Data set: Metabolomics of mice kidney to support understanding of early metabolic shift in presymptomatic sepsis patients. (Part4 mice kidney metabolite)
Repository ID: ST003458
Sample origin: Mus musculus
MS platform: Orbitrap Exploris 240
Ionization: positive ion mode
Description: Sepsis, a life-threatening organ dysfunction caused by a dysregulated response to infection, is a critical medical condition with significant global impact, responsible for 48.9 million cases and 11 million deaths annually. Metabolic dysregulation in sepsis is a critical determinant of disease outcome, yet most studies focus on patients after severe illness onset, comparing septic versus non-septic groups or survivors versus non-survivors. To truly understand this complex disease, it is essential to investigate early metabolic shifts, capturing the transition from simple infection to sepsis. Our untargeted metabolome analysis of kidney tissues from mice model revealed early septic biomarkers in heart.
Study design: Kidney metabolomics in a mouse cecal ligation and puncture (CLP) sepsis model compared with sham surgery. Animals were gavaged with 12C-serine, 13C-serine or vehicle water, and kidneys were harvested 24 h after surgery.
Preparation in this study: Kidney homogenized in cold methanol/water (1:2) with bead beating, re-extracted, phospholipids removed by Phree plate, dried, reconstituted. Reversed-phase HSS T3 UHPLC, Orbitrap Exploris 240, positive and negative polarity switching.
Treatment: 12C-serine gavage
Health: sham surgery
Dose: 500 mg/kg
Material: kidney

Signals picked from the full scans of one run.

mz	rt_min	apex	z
172.097	5.51	2.0e5	-
362.192	5.51	2.0e5	-
157.110	5.52	1.8e6	1
574.314	5.52	1.6e6	-
274.061	5.52	1.1e6	1
401.185	5.52	9.0e5	-
354.115	5.52	7.6e5	1
219.134	5.52	7.6e5	-
347.266	5.52	7.2e5	-
573.307	5.52	6.1e5	-
543.799	5.52	5.0e5	2
175.134	5.52	4.2e5	-
138.093	5.52	3.9e5	-
303.166	5.52	3.5e5	-
387.272	5.52	2.9e5	-
109.092	5.52	2.6e5	-
447.269	5.52	2.4e5	-
528.297	5.52	2.1e5	-
156.104	5.53	8.3e5	-
274.213	5.53	7.9e5	-
231.134	5.53	7.7e5	1
354.202	5.53	6.7e5	-
137.087	5.53	6.6e5	-
126.118	5.53	6.4e5	-
265.080	5.53	5.6e5	-
508.599	5.53	3.1e5	-
187.108	5.53	2.2e5	-
474.736	5.53	2.2e5	-
360.214	5.54	1.8e6	2
221.095	5.54	1.7e6	-
521.252	5.54	1.6e6	2
104.053	5.54	5.8e5	-
567.877	5.54	4.7e5	2
276.155	5.54	4.2e5	-
390.188	5.54	4.0e5	-
505.764	5.54	2.9e5	2
493.767	5.54	2.9e5	-
317.113	5.54	2.8e5	-
385.209	5.54	2.6e5	-
719.420	5.54	2.4e5	-
297.145	5.54	2.2e5	-
377.203	5.54	2.2e5	-
298.138	5.54	2.2e5	-
532.243	5.54	2.0e5	-
307.709	5.55	1.0e6	2
251.106	5.55	9.2e5	-
215.139	5.55	8.8e5	1
209.102	5.55	6.7e5	-
290.171	5.55	3.6e5	-
171.113	5.55	3.6e5	-
334.186	5.55	2.4e5	-
298.115	5.55	2.2e5	-
290.160	5.55	2.1e5	-
373.281	5.56	1.8e6	1
227.139	5.56	1.5e6	-
393.169	5.56	1.1e6	1
487.257	5.56	1.0e6	2
418.266	5.56	7.0e5	-
490.215	5.56	5.3e5	-
368.145	5.56	3.9e5	-
134.081	5.56	3.6e5	-
476.261	5.56	3.4e5	-
558.213	5.56	3.0e5	-
549.954	5.56	2.7e5	3
389.238	5.56	2.3e5	-
389.253	5.56	2.3e5	-
421.256	5.56	2.2e5	-
393.135	5.56	2.2e5	-
496.268	5.56	1.9e5	3
149.060	5.57	1.8e6	1
347.193	5.57	1.6e6	1
375.224	5.57	1.2e6	-
266.011	5.57	1.1e6	1
550.163	5.57	1.0e6	-
131.049	5.57	9.9e5	1
385.085	5.57	8.3e5	-
369.175	5.57	5.8e5	-
103.054	5.57	5.0e5	-
407.209	5.57	3.5e5	2
498.248	5.57	2.8e5	2
317.182	5.57	2.5e5	-
577.308	5.57	2.2e5	3
107.049	5.57	2.1e5	-
184.170	5.57	2.0e5	-
349.154	5.59	4.1e5	-
246.145	5.59	3.8e5	-
502.324	5.59	3.5e5	-
247.111	5.59	3.0e5	-
402.271	5.59	2.0e5	-
623.337	5.59	1.9e5	-
384.772	5.60	4.3e5	2
361.245	5.60	4.3e5	-
271.109	5.60	3.2e5	-
150.058	5.60	2.7e5	-
361.208	5.60	2.2e5	-
555.307	5.60	2.2e5	-
410.192	5.60	2.0e5	-
506.228	5.60	1.9e5	-
429.263	5.61	1.2e6	3
417.246	5.61	7.8e5	1
300.217	5.61	3.5e5	-
542.330	5.61	3.5e5	-
608.320	5.61	3.2e5	2
322.681	5.61	2.6e5	-
232.154	5.62	6.5e5	-
288.192	5.62	3.9e5	-
451.266	5.62	2.1e5	-
345.224	5.62	2.1e5	-
485.359	5.63	1.7e6	1
260.161	5.63	1.7e6	1
283.129	5.63	4.7e5	-
631.792	5.63	3.8e5	2
242.150	5.63	3.5e5	-
517.767	5.63	3.4e5	2
282.142	5.63	2.9e5	-
409.245	5.63	2.7e5	-
133.061	5.63	2.0e5	-
203.139	5.64	1.7e6	1
316.212	5.64	1.3e6	1
302.219	5.64	5.6e5	-
157.133	5.64	1.9e5	-
275.100	5.65	8.2e5	-
399.266	5.65	5.7e5	2
344.685	5.65	5.2e5	2
136.076	5.65	3.9e5	-
320.182	5.65	3.7e5	-
543.325	5.65	2.5e5	1
342.164	5.65	2.5e5	-
290.171	5.65	2.3e5	-
489.257	5.65	2.2e5	-
302.196	5.66	1.8e6	1
295.129	5.66	1.7e6	1
331.234	5.66	3.7e5	-
465.743	5.66	2.2e5	2
229.118	5.66	1.9e5	-
89.060	5.68	1.0e6	-
133.086	5.68	9.4e5	-
286.176	5.68	6.5e5	-
217.105	5.68	5.4e5	-
303.132	5.68	4.1e5	-
319.140	5.68	3.9e5	-
177.112	5.68	3.3e5	-
151.096	5.68	3.2e5	-
334.186	5.68	2.8e5	-
324.192	5.68	2.2e5	1
182.081	5.68	2.2e5	-
549.781	5.69	7.4e5	2
241.116	5.69	5.9e5	-
132.102	5.69	3.5e5	-
346.138	5.69	3.4e5	-
189.123	5.69	3.3e5	-
401.287	5.69	2.6e5	-
274.176	5.69	2.3e5	-
201.123	5.69	2.3e5	-
375.729	5.70	1.6e6	2
377.146	5.70	1.3e6	1
494.747	5.70	7.1e5	2
324.156	5.70	7.0e5	1
137.046	5.70	4.9e5	-
399.185	5.70	4.3e5	-
377.203	5.70	4.2e5	-
292.133	5.70	3.9e5	-
251.078	5.70	3.8e5	-
399.253	5.70	3.7e5	2
389.251	5.70	3.1e5	-
173.128	5.70	2.6e5	-
273.059	5.70	2.3e5	-
273.127	5.70	2.1e5	-
118.086	5.71	9.1e5	1
480.714	5.71	7.5e5	2
100.076	5.71	3.8e5	-
529.821	5.71	2.6e5	-
491.705	5.71	2.5e5	-
347.680	5.71	2.4e5	-
334.197	5.72	2.6e5	-
817.406	5.72	2.1e5	1
306.197	5.73	2.0e6	2
286.182	5.73	1.6e6	2
371.265	5.73	1.1e6	1
72.081	5.73	7.7e5	-
225.121	5.73	6.5e5	-
233.150	5.73	5.8e5	-
186.136	5.73	5.1e5	-
546.794	5.73	4.8e5	2
571.357	5.73	3.3e5	-
104.071	5.73	2.9e5	-
611.388	5.73	2.8e5	1
348.177	5.73	2.4e5	-
379.234	5.73	2.3e5	-
431.207	5.73	2.2e5	-
604.219	5.73	2.0e5	-
382.161	5.73	2.0e5	-
268.127	5.74	4.8e5	-
229.118	5.74	4.3e5	-
421.256	5.74	3.3e5	-
603.799	5.74	3.2e5	2
315.109	5.74	2.2e5	-
384.772	5.75	2.0e6	2
373.281	5.75	1.0e6	1
380.193	5.75	7.6e5	2
256.850	5.75	5.3e5	3
714.488	5.75	3.5e5	1
585.809	5.75	3.4e5	2
300.202	5.75	3.0e5	-
406.717	5.75	2.8e5	-
589.354	5.75	2.7e5	3
413.607	5.75	2.3e5	3
540.801	5.77	6.6e5	-
505.256	5.77	6.6e5	2
494.766	5.77	5.7e5	-
311.700	5.77	3.8e5	2
345.250	5.77	3.6e5	1
552.966	5.77	3.5e5	3
558.325	5.77	2.8e5	-
298.129	5.77	2.4e5	-
281.150	5.78	1.4e6	1
430.230	5.78	7.3e5	2
504.282	5.78	5.9e5	1
474.258	5.78	4.6e5	2
560.271	5.78	2.2e5	-
595.325	5.79	1.3e6	2
261.145	5.79	1.0e6	1
423.224	5.79	5.9e5	-
401.287	5.79	5.6e5	-
279.134	5.79	3.9e5	1
391.212	5.79	3.5e5	-
664.786	5.79	3.1e5	2
538.783	5.79	3.0e5	2
412.711	5.79	2.3e5	-
90.055	5.80	2.0e6	-
282.142	5.80	1.7e6	1
258.074	5.80	1.4e6	-
184.097	5.80	1.0e6	-
493.148	5.80	5.7e5	-
598.308	5.80	5.4e5	2
269.159	5.80	4.2e5	1
395.192	5.80	4.1e5	-
417.174	5.80	4.0e5	-
290.171	5.80	3.6e5	-
221.115	5.80	3.4e5	-
422.246	5.80	3.4e5	3
444.245	5.80	3.3e5	-
554.625	5.80	3.3e5	3
395.229	5.80	3.1e5	-
629.670	5.80	3.1e5	3
121.028	5.80	3.0e5	-
721.866	5.80	2.8e5	2
424.226	5.80	2.8e5	-
393.225	5.80	2.1e5	-
482.765	5.80	1.9e5	-
240.079	5.81	1.1e6	1
449.783	5.81	9.9e5	2
516.755	5.81	7.6e5	2
120.081	5.81	5.2e5	-
450.767	5.81	4.4e5	2
373.256	5.81	4.0e5	-
300.191	5.81	3.9e5	-
591.300	5.81	3.6e5	2
671.805	5.81	3.6e5	2
309.156	5.81	3.4e5	-
750.377	5.81	2.6e5	2
660.378	5.81	2.3e5	-
312.130	5.81	2.0e5	-
384.115	5.82	1.6e6	1
517.276	5.82	9.9e5	2
118.086	5.82	8.9e5	-
179.070	5.82	8.8e5	-
206.139	5.82	7.2e5	-
427.583	5.82	5.1e5	3
640.871	5.82	3.8e5	-
579.344	5.82	3.7e5	2
136.076	5.82	3.3e5	-
436.219	5.82	2.5e5	-
393.253	5.82	2.3e5	-
265.122	5.83	1.7e6	1
221.170	5.83	8.0e5	-
404.193	5.83	4.2e5	1
288.192	5.83	3.4e5	-
526.262	5.83	2.7e5	2
234.177	5.83	2.5e5	-
430.278	5.83	2.0e5	-
189.123	5.84	1.7e6	1
360.213	5.84	7.5e5	-
143.118	5.84	5.0e5	-
254.094	5.84	3.7e5	-
366.219	5.84	3.6e5	2
659.373	5.84	3.3e5	-
211.105	5.84	2.8e5	-
476.266	5.84	2.6e5	-
340.150	5.84	2.3e5	-
555.276	5.84	2.2e5	1
297.145	5.84	2.0e5	-
223.108	5.85	2.1e6	1
501.315	5.85	7.2e5	-
247.129	5.85	6.9e5	-
354.195	5.85	4.3e5	2
559.284	5.85	4.1e5	1
300.155	5.85	3.3e5	-
551.250	5.85	3.2e5	-
361.207	5.85	3.1e5	-
581.265	5.85	3.1e5	-
643.828	5.85	2.2e5	-
683.992	5.85	2.2e5	3
157.133	5.87	8.8e5	-
405.271	5.87	8.1e5	-
597.373	5.87	7.4e5	1
185.128	5.87	5.1e5	-
607.331	5.87	5.0e5	2
458.309	5.87	4.9e5	1
523.257	5.87	4.2e5	2
572.259	5.87	3.8e5	2
104.071	5.87	3.2e5	-
478.251	5.87	3.0e5	1
373.244	5.87	2.9e5	-
500.233	5.87	2.8e5	-
544.765	5.87	2.6e5	2
382.737	5.87	2.2e5	-
624.304	5.87	1.9e5	2
87.044	5.88	5.4e5	-
423.235	5.88	4.5e5	-
274.176	5.88	3.8e5	-
133.049	5.88	3.3e5	-
401.287	5.88	3.2e5	-
155.031	5.88	2.5e5	-
101.023	5.88	2.4e5	-
290.171	5.89	1.4e6	-
255.132	5.89	1.2e6	1
312.153	5.89	1.0e6	-
300.217	5.89	8.0e5	-
304.187	5.89	7.6e5	1
502.299	5.89	6.3e5	-
326.169	5.89	6.0e5	-
599.831	5.89	4.3e5	2
451.732	5.89	3.6e5	2
659.823	5.89	3.1e5	2
389.240	5.89	2.5e5	-
398.572	5.89	2.2e5	-
187.144	5.89	2.0e5	-
538.780	5.89	2.0e5	-
522.304	5.90	1.2e6	1
215.139	5.90	1.0e6	-
256.850	5.90	7.6e5	3
359.229	5.90	4.3e5	-
261.655	5.90	3.9e5	-
306.145	5.90	3.7e5	-
499.759	5.90	3.6e5	-
692.373	5.90	3.3e5	1
331.198	5.91	1.0e6	-
679.347	5.91	6.7e5	2
353.180	5.91	4.3e5	-
726.835	5.91	3.5e5	2
333.192	5.91	3.4e5	1
269.160	5.91	3.4e5	-
563.286	5.91	2.8e5	-
393.213	5.91	2.8e5	-
595.302	5.91	2.2e5	2
135.102	5.91	2.0e5	-
677.706	5.91	1.9e5	3
86.096	5.92	1.5e6	-
253.128	5.92	1.3e6	1
407.185	5.92	1.2e6	1
501.754	5.92	7.4e5	2
453.234	5.92	6.1e5	3
347.193	5.92	5.8e5	-
369.175	5.92	5.6e5	-
281.099	5.92	5.0e5	-
314.716	5.92	4.3e5	-
270.155	5.92	3.4e5	-
663.352	5.92	3.2e5	3
566.294	5.92	2.3e5	-
350.171	5.93	9.4e5	-
393.727	5.93	8.9e5	2
499.254	5.93	7.8e5	1
509.955	5.93	7.7e5	3
85.065	5.93	4.1e5	-
276.181	5.93	3.7e5	-
589.109	5.93	3.6e5	-
308.197	5.93	3.4e5	-
481.743	5.93	3.2e5	-
451.259	5.93	3.1e5	2
258.170	5.93	2.7e5	-
414.236	5.93	2.4e5	-
456.743	5.93	2.3e5	-
457.775	5.93	2.2e5	2
672.381	5.93	2.0e5	-
113.060	5.94	5.6e5	-
659.853	5.94	5.1e5	2
268.184	5.94	5.1e5	-
784.808	5.94	4.0e5	3
242.666	5.94	3.8e5	-
345.145	5.94	3.6e5	-
588.858	5.94	3.0e5	2
159.102	5.94	2.8e5	-
376.187	5.94	2.3e5	-
476.249	5.94	2.3e5	-
445.214	5.94	2.3e5	2
451.230	5.94	2.1e5	-
264.188	5.94	2.1e5	-
393.266	5.95	1.1e6	2
253.152	5.95	9.9e5	-
